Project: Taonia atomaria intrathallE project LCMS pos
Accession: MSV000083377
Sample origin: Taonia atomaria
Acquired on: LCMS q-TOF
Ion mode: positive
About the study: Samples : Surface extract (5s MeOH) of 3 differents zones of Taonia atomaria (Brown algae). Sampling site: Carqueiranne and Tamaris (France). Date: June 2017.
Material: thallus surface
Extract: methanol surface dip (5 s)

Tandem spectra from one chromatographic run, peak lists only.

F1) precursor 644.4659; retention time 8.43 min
644.4730 / 85, 628.4688 / 7, 627.4661 / 35, 626.4627 / 100

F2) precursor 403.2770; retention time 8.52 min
403.2825 / 100, 401.2688 / 1, 386.2752 / 1, 385.2716 / 3, 343.1861 / 1, 320.2272 / 1, 319.2242 / 7, 252.1662 / 2, 251.1619 / 15, 159.1168 / 1, 107.0855 / 1, 95.0856 / 1, 93.0700 / 1, 81.0699 / 1

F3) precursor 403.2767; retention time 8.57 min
403.2819 / 100, 401.2665 / 1, 386.2751 / 1, 385.2714 / 3, 319.2241 / 1, 252.1652 / 2, 251.1618 / 13, 159.1176 / 1, 147.1156 / 1, 121.1009 / 1, 95.0862 / 1, 93.0705 / 1, 81.0694 / 1, 69.0697 / 1

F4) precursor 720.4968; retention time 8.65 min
720.5054 / 97, 718.4903 / 3, 704.5012 / 10, 703.4977 / 40, 702.4948 / 100, 700.4788 / 4

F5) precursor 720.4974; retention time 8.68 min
720.5061 / 93, 704.5016 / 10, 703.4988 / 41, 702.4951 / 100

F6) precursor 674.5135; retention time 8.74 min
674.5213 / 100, 672.5056 / 15, 672.4492 / 1, 671.4925 / 3, 670.4899 / 1, 656.5031 / 1, 655.4982 / 5, 654.4946 / 13, 653.4824 / 4, 652.4792 / 1, 474.3795 / 1, 403.2831 / 1, 313.2751 / 1, 184.0734 / 1

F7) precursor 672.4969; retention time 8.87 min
672.5050 / 94, 670.4886 / 14, 669.4766 / 4, 656.5011 / 9, 655.4980 / 37, 654.4946 / 100

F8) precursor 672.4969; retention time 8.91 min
672.5054 / 92, 670.4893 / 13, 669.4770 / 4, 656.5011 / 8, 655.4984 / 38, 654.4948 / 100, 652.4783 / 2

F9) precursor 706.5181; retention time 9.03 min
706.5261 / 100, 704.5111 / 5, 522.3793 / 1, 504.3692 / 1, 420.2958 / 1, 402.2846 / 1

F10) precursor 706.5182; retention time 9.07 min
706.5258 / 100, 704.5110 / 3, 703.4965 / 1, 522.3796 / 1, 402.2854 / 1

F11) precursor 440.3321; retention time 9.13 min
271.2422 / 65, 215.1796 / 55, 201.1639 / 47, 175.1482 / 43, 161.1326 / 58, 147.1170 / 58, 135.1166 / 53, 121.1012 / 45, 109.1011 / 85, 107.0855 / 45, 95.0859 / 73, 93.0699 / 63, 81.0698 / 100, 69.0697 / 47

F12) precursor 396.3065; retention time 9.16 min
201.1638 / 26, 177.1641 / 19, 149.1325 / 15, 147.1168 / 11, 145.1012 / 11, 135.1169 / 13, 133.1011 / 12, 121.1011 / 21, 109.1013 / 15, 107.0856 / 18, 95.0855 / 24, 93.0701 / 24, 81.0698 / 100, 69.0697 / 19
